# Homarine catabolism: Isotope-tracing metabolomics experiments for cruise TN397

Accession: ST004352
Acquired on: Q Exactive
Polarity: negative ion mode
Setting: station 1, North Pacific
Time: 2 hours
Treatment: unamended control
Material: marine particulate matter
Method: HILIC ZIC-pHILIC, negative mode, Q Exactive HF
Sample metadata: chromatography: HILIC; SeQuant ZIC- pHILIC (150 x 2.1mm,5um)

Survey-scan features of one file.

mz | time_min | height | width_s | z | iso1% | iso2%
120.0557 | 15.31 | 6.5e5 | 14 | 1 | 9 | 5
134.0350 | 15.31 | 6.4e5 | 15 | 1 | 8 | -
212.0748 | 15.34 | 2.3e7 | 791 | - | - | -
80.9640 | 15.34 | 1.1e6 | 22 | - | - | -
90.9702 | 15.34 | 9.5e5 | 12 | - | - | -
156.0117 | 15.36 | 7.1e6 | 848 | - | - | -
61.9871 | 15.37 | 1.8e6 | 46 | - | - | -
90.9702 | 15.44 | 9.6e5 | 5 | - | - | -
68.0130 | 15.47 | 1.1e6 | 31 | - | - | -
76.9869 | 15.47 | 8.7e5 | 5 | - | - | -
90.9702 | 15.61 | 1.0e6 | 10 | - | - | -
98.9657 | 15.69 | 9.7e5 | 11 | - | - | -
90.9702 | 15.77 | 1.1e6 | 9 | - | - | -
80.9640 | 15.85 | 8.0e5 | 4 | - | - | -
98.9657 | 15.86 | 1.1e6 | 13 | - | - | -
116.9275 | 15.86 | 6.6e5 | 29 | - | - | -
61.0166 | 15.88 | 5.9e5 | 6 | - | - | -
66.0085 | 15.89 | 5.9e5 | 5 | - | - | -
92.0243 | 15.91 | 1.0e6 | 6 | - | - | -
61.9871 | 15.93 | 1.4e6 | 4 | - | - | -
90.9702 | 15.93 | 1.1e6 | 8 | - | - | -
80.9640 | 15.99 | 7.9e5 | 7 | - | - | -
76.9869 | 16.03 | 5.8e5 | 5 | - | - | -
83.0239 | 16.05 | 3.4e6 | 9 | - | - | -
107.0352 | 16.05 | 3.1e6 | 10 | 1 | 5 | -
91.0290 | 16.05 | 2.0e6 | 13 | 1 | 6 | -
132.0558 | 16.05 | 1.5e6 | 10 | - | - | -
92.0243 | 16.05 | 1.3e6 | 10 | - | - | -
68.0130 | 16.05 | 1.2e6 | 6 | - | - | -
145.0511 | 16.05 | 9.9e5 | 10 | - | - | -
136.0507 | 16.05 | 9.5e5 | 6 | 1 | 8 | -
120.0557 | 16.05 | 8.4e5 | 13 | - | - | -
105.0447 | 16.05 | 7.5e5 | 13 | - | - | -
82.0399 | 16.05 | 7.4e5 | 18 | - | - | -
81.0447 | 16.05 | 7.4e5 | 32 | - | - | -
131.0354 | 16.05 | 7.3e5 | 10 | - | - | -
148.0508 | 16.05 | 7.2e5 | 10 | 1 | 8 | -
122.0349 | 16.05 | 7.2e5 | 10 | - | - | -
95.0240 | 16.05 | 6.7e5 | 9 | - | - | -
66.0085 | 16.05 | 6.5e5 | 7 | - | - | -
107.0433 | 16.05 | 5.9e5 | 7 | - | - | -
96.9590 | 16.06 | 2.9e7 | 4 | - | - | -
61.9871 | 16.06 | 1.9e6 | 27 | - | - | -
98.9548 | 16.06 | 1.4e6 | 4 | - | - | -
121.0509 | 16.06 | 9.8e5 | 8 | - | - | -
90.9702 | 16.08 | 1.2e6 | 6 | - | - | -
80.9640 | 16.11 | 9.5e5 | 7 | - | - | -
80.9640 | 16.19 | 1.2e6 | 11 | - | - | -
61.0166 | 16.19 | 7.2e5 | 18 | - | - | -
76.9869 | 16.22 | 5.9e5 | 7 | - | - | -
90.9702 | 16.31 | 1.3e6 | 18 | - | - | -
80.9640 | 16.34 | 7.8e5 | 9 | - | - | -
92.0243 | 16.41 | 7.7e5 | 4 | - | - | -
61.0166 | 16.42 | 7.2e5 | 12 | - | - | -
90.9702 | 16.45 | 1.2e6 | 6 | - | - | -
122.0349 | 16.48 | 8.1e5 | 4 | - | - | -
80.9640 | 16.50 | 8.2e5 | 5 | - | - | -
82.0287 | 16.53 | 8.2e5 | 10 | - | - | -
96.9590 | 16.58 | 2.2e6 | 15 | - | - | -
61.9871 | 16.58 | 1.4e6 | 11 | - | - | -
122.0349 | 16.61 | 8.2e5 | 14 | - | - | -
136.0507 | 16.62 | 7.8e5 | 19 | - | - | -
61.9871 | 16.64 | 1.4e6 | 10 | - | - | -
90.9702 | 16.64 | 1.3e6 | 13 | - | - | -
80.9640 | 16.64 | 9.4e5 | 11 | - | - | -
65.0133 | 16.73 | 2.2e6 | 125 | 1 | 3 | -
76.9869 | 16.73 | 1.8e6 | 6 | - | - | -
136.0507 | 16.73 | 1.0e6 | 11 | - | - | -
82.0399 | 16.73 | 9.5e5 | 13 | - | - | -
82.0287 | 16.73 | 9.0e5 | 31 | - | - | -
66.0085 | 16.73 | 8.7e5 | 12 | - | - | -
131.0354 | 16.73 | 7.9e5 | 39 | - | - | -
134.0350 | 16.73 | 7.3e5 | 23 | - | - | -
90.0086 | 16.73 | 6.6e5 | 66 | - | - | -
121.0509 | 16.73 | 6.3e5 | 31 | - | - | -
86.0236 | 16.73 | 5.9e5 | 20 | - | - | -
132.0558 | 16.79 | 1.5e6 | 55 | - | - | -
61.9871 | 16.81 | 1.4e6 | 13 | - | - | -
90.9702 | 16.81 | 1.3e6 | 7 | - | - | -
61.0166 | 16.87 | 8.7e5 | 15 | - | - | -
122.0349 | 16.90 | 7.4e5 | 14 | - | - | -
80.9640 | 16.92 | 8.2e5 | 4 | - | - | -
90.9702 | 16.95 | 1.3e6 | 12 | - | - | -
116.9275 | 17.00 | 1.1e6 | 51 | - | - | -
61.9871 | 17.01 | 1.4e6 | 14 | - | - | -
122.0349 | 17.01 | 8.0e5 | 10 | - | - | -
95.0240 | 17.01 | 7.3e5 | 49 | - | - | -
105.0447 | 17.12 | 6.7e5 | 9 | - | - | -
90.9702 | 17.14 | 1.5e6 | 6 | - | - | -
80.9640 | 17.21 | 8.7e5 | 22 | - | - | -
105.0447 | 17.21 | 7.4e5 | 6 | - | - | -
82.0287 | 17.23 | 8.7e5 | 26 | - | - | -
76.9869 | 17.24 | 1.0e6 | 14 | - | - | -
90.9702 | 17.31 | 1.3e6 | 11 | - | - | -
80.9640 | 17.31 | 8.7e5 | 4 | - | - | -
61.0166 | 17.32 | 5.8e5 | 12 | - | - | -
61.9871 | 17.34 | 1.3e6 | 19 | - | - | -
96.9590 | 17.35 | 1.4e6 | 4 | - | - | -
105.0447 | 17.35 | 7.5e5 | 20 | - | - | -
122.0349 | 17.37 | 7.4e5 | 20 | - | - | -
96.9590 | 17.40 | 2.5e6 | 3 | - | - | -
116.9275 | 17.40 | 1.2e6 | 15 | - | - | -
122.0349 | 17.52 | 7.1e5 | 5 | - | - | -
76.9869 | 17.54 | 1.2e6 | 7 | - | - | -
61.9871 | 17.62 | 1.3e6 | 7 | - | - | -
80.9640 | 17.62 | 9.7e5 | 21 | - | - | -
86.0236 | 17.63 | 6.0e5 | 28 | - | - | -
82.0287 | 17.69 | 8.5e5 | 16 | - | - | -
90.9702 | 17.76 | 1.4e6 | 19 | - | - | -
96.9590 | 17.82 | 1.7e7 | 4 | - | - | -
61.9871 | 17.82 | 2.0e6 | 14 | - | - | -
121.0509 | 17.82 | 1.3e6 | 8 | - | - | -
66.0085 | 17.82 | 1.0e6 | 12 | - | - | -
107.0240 | 17.82 | 7.4e5 | 24 | - | - | -
61.0166 | 17.82 | 7.4e5 | 8 | - | - | -
98.9548 | 17.82 | 7.2e5 | 6 | - | - | -
83.0239 | 17.83 | 4.0e6 | 40 | 1 | 3 | -
107.0353 | 17.83 | 3.8e6 | 15 | 1 | 4 | -
109.0397 | 17.83 | 3.7e6 | 40 | 1 | 5 | -
91.0290 | 17.83 | 2.5e6 | 102 | 1 | 6 | 3
132.0558 | 17.83 | 1.9e6 | 17 | 1 | 8 | -
68.0130 | 17.83 | 1.5e6 | 40 | - | - | -
145.0511 | 17.83 | 1.3e6 | 16 | 1 | 9 | 5
136.0507 | 17.83 | 1.3e6 | 15 | 1 | 6 | -
122.0350 | 17.83 | 1.2e6 | 8 | 1 | 4 | -
82.0399 | 17.83 | 1.1e6 | 40 | - | - | -
148.0508 | 17.83 | 1.1e6 | 17 | - | - | -
131.0354 | 17.83 | 1.0e6 | 15 | - | - | -
105.0447 | 17.83 | 9.8e5 | 9 | - | - | -
90.0087 | 17.83 | 8.9e5 | 16 | - | - | -
134.0351 | 17.83 | 8.7e5 | 17 | 1 | 6 | -
95.0240 | 17.83 | 8.5e5 | 17 | - | - | -
118.0401 | 17.83 | 7.8e5 | 13 | 1 | 5 | -
163.0618 | 17.83 | 7.7e5 | 17 | 1 | 9 | -
93.0083 | 17.83 | 7.4e5 | 23 | - | - | -
110.0349 | 17.83 | 7.4e5 | 29 | - | - | -
130.0401 | 17.83 | 7.3e5 | 23 | - | - | -
107.0433 | 17.83 | 6.4e5 | 23 | - | - | -
123.0554 | 17.83 | 6.3e5 | 23 | - | - | -
86.0236 | 17.83 | 6.2e5 | 40 | - | - | -
150.0665 | 17.83 | 6.0e5 | 17 | - | - | -
124.0506 | 17.83 | 5.9e5 | 66 | - | - | -
108.0193 | 17.83 | 5.8e5 | 16 | - | - | -
81.0447 | 17.88 | 8.4e5 | 90 | - | - | -
106.0400 | 17.90 | 1.3e7 | 23 | - | - | -
92.0243 | 17.90 | 1.8e6 | 22 | - | - | -
120.0557 | 17.90 | 9.7e5 | 6 | - | - | -
133.0510 | 17.90 | 6.4e5 | 23 | 1 | 7 | -
90.9702 | 17.93 | 1.4e6 | 6 | - | - | -
122.0349 | 17.94 | 7.2e5 | 5 | - | - | -
96.9590 | 17.96 | 4.0e6 | 4 | - | - | -
81.0447 | 17.96 | 7.7e5 | 7 | - | - | -
90.9702 | 18.04 | 1.4e6 | 5 | - | - | -
80.9640 | 18.07 | 9.1e5 | 34 | - | - | -
96.9590 | 18.10 | 4.4e6 | 4 | - | - | -
90.9702 | 18.13 | 1.5e6 | 7 | - | - | -
76.9869 | 18.16 | 1.1e6 | 10 | - | - | -
82.0399 | 18.16 | 7.6e5 | 22 | - | - | -
122.0350 | 18.16 | 7.5e5 | 10 | - | - | -
81.0447 | 18.16 | 7.2e5 | 33 | - | - | -
95.0240 | 18.16 | 6.2e5 | 21 | - | - | -
90.9702 | 18.23 | 1.3e6 | 6 | - | - | -
61.9871 | 18.32 | 1.2e6 | 5 | - | - | -
80.9640 | 18.32 | 7.5e5 | 4 | - | - | -
80.9640 | 18.38 | 8.2e5 | 15 | - | - | -
122.0350 | 18.38 | 8.2e5 | 9 | - | - | -
120.0557 | 18.38 | 7.0e5 | 32 | - | - | -
96.9590 | 18.43 | 2.0e6 | 4 | - | - | -
61.9871 | 18.43 | 1.3e6 | 8 | - | - | -
61.0166 | 18.46 | 7.4e5 | 23 | - | - | -
76.9869 | 18.48 | 1.3e6 | 5 | - | - | -
61.9871 | 18.52 | 1.2e6 | 7 | - | - | -
61.9871 | 18.63 | 1.2e6 | 11 | - | - | -
61.0167 | 18.63 | 8.8e5 | 7 | - | - | -
90.9702 | 18.66 | 1.5e6 | 33 | - | - | -
122.0350 | 18.69 | 5.8e5 | 7 | - | - | -
238.8917 | 18.76 | 1.3e6 | 12 | - | - | -
118.9412 | 18.79 | 8.0e5 | 11 | - | - | -
91.0290 | 18.83 | 1.8e6 | 9 | - | - | -
136.0507 | 18.83 | 9.2e5 | 9 | - | - | -
76.9869 | 18.83 | 7.5e5 | 7 | - | - | -
90.0087 | 18.83 | 5.8e5 | 21 | - | - | -
61.9871 | 18.87 | 1.2e6 | 9 | - | - | -
80.9640 | 18.88 | 8.5e5 | 15 | - | - | -
90.9702 | 18.93 | 1.6e6 | 21 | - | - | -
76.9869 | 18.94 | 2.2e6 | 4 | - | - | -
82.0399 | 18.94 | 8.0e5 | 34 | - | - | -
66.0085 | 18.94 | 6.7e5 | 5 | - | - | -
96.9590 | 18.99 | 9.7e5 | 8 | - | - | -
107.0352 | 19.01 | 2.5e6 | 15 | - | - | -
91.0290 | 19.01 | 1.9e6 | 16 | - | - | -
122.0350 | 19.01 | 8.2e5 | 9 | - | - | -
61.9871 | 19.10 | 1.1e6 | 9 | - | - | -
145.0511 | 19.10 | 9.8e5 | 15 | - | - | -
131.0354 | 19.10 | 7.7e5 | 20 | 1 | 5 | -
61.0167 | 19.22 | 8.4e5 | 14 | - | - | -
80.9640 | 19.25 | 8.2e5 | 16 | - | - | -
61.9871 | 19.29 | 1.2e6 | 7 | - | - | -
61.9871 | 19.36 | 1.1e6 | 7 | - | - | -
61.0166 | 19.36 | 6.6e5 | 5 | - | - | -
